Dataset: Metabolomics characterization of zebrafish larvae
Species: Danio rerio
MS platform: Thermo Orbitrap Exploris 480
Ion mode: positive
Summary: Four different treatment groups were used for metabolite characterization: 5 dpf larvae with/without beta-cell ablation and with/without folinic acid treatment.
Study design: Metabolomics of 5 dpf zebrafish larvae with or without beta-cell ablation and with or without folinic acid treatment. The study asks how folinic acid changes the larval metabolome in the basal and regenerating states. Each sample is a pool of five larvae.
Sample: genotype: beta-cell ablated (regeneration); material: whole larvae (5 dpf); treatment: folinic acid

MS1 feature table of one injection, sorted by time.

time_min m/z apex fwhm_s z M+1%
6.35 546.488 1.6e5 8 1 49
6.35 296.158 1.6e5 3 - -
6.35 246.243 1.3e5 7 - -
6.35 179.082 1.1e5 8 - -
6.35 230.059 1.1e5 4 - -
6.35 290.171 9.2e4 20 - -
6.35 411.131 8.9e4 7 - -
6.36 363.166 6.4e5 5 1 17
6.36 174.185 3.4e5 3 - -
6.36 314.208 2.7e5 5 1 19
6.36 304.212 1.1e5 8 - -
6.36 361.152 1.1e5 4 - -
6.36 305.113 9.1e4 5 - -
6.37 403.198 2.1e5 5 1 25
6.37 280.129 1.9e5 5 - -
6.37 245.177 1.2e5 10 - -
6.38 828.551 4.7e5 14 1 56
6.38 276.070 3.8e5 7 1 10
6.38 245.092 3.3e5 4 1 19
6.38 285.156 1.3e5 9 - -
6.38 429.100 1.3e5 10 - -
6.38 252.109 1.2e5 26 - -
6.38 152.047 1.0e5 8 - -
6.38 306.049 8.4e4 16 - -
6.38 159.092 8.4e4 3 - -
6.39 258.124 6.4e5 4 1 17
6.39 229.111 5.7e5 3 - -
6.39 82.053 3.7e5 22 - -
6.39 156.636 2.1e5 5 2 19
6.39 345.192 2.0e5 3 1 21
6.39 429.271 1.7e5 8 1 34
6.39 270.120 1.6e5 7 - -
6.39 283.129 1.4e5 4 - -
6.39 274.238 1.1e5 16 - -
6.39 307.096 1.1e5 6 - -
6.39 455.188 8.6e4 6 - -
6.40 312.265 1.0e5 4 - -
6.40 346.055 1.0e5 14 - -
6.41 285.083 8.7e4 6 - -
6.43 156.152 2.6e5 3 - -
6.43 237.123 2.3e5 5 - -
6.43 136.062 2.1e5 37 - -
6.43 337.143 1.5e5 38 - -
6.43 302.196 1.5e5 8 - -
6.43 246.124 1.2e5 3 - -
6.43 86.096 9.9e4 7 - -
6.43 359.229 9.5e4 9 - -
6.43 227.070 8.0e4 10 - -
6.43 321.087 7.7e4 7 - -
6.43 407.144 7.7e4 7 - -
6.44 202.021 1.8e5 8 - -
6.44 167.011 1.5e5 10 - -
6.44 504.171 1.3e5 7 - -
6.44 162.046 1.2e5 7 - -
6.44 304.082 1.0e5 6 - -
6.44 186.058 1.0e5 25 - -
6.44 306.153 9.1e4 7 - -
6.44 260.222 8.3e4 24 - -
6.44 288.142 7.8e4 7 - -
6.45 214.163 2.6e5 5 - -
6.45 328.134 1.6e5 6 - -
6.45 153.139 8.5e4 4 - -
6.47 307.044 4.8e5 6 1 12
6.47 300.075 3.3e5 6 - -
6.47 312.061 2.7e5 6 - -
6.47 305.092 2.0e5 5 - -
6.47 227.064 1.8e5 5 - -
6.47 159.146 1.5e5 3 - -
6.47 404.145 1.4e5 5 - -
6.47 359.125 1.4e5 13 - -
6.47 209.104 1.2e5 12 - -
6.47 228.123 1.0e5 5 - -
6.47 206.067 1.0e5 8 - -
6.47 474.198 7.9e4 5 - -
6.48 302.150 5.1e5 16 1 20
6.48 278.093 4.4e5 7 - -
6.48 234.062 1.8e5 6 - -
6.48 274.055 1.7e5 5 - -
6.48 145.047 1.4e5 7 - -
6.48 268.089 1.1e5 7 - -
6.48 273.102 1.1e5 7 - -
6.48 367.143 1.0e5 7 - -
6.48 316.049 9.2e4 5 - -
6.48 314.146 9.0e4 6 - -
6.48 564.168 8.3e4 4 - -
6.48 130.050 8.0e4 8 - -
6.49 244.108 6.6e5 4 1 12
6.49 220.087 3.2e5 7 - -
6.49 300.116 2.3e5 7 - -
6.50 198.105 3.0e5 7 - -
6.50 187.108 1.5e5 5 - -
6.50 298.114 1.1e5 6 - -
6.50 101.071 8.3e4 11 - -
6.50 264.123 7.7e4 8 - -
6.52 189.087 5.9e5 8 1 7
6.52 442.120 2.7e5 5 1 17
6.52 425.154 1.6e5 5 - -
6.52 447.136 1.5e5 5 - -
6.52 227.043 9.5e4 7 - -
6.52 178.123 8.0e4 7 - -
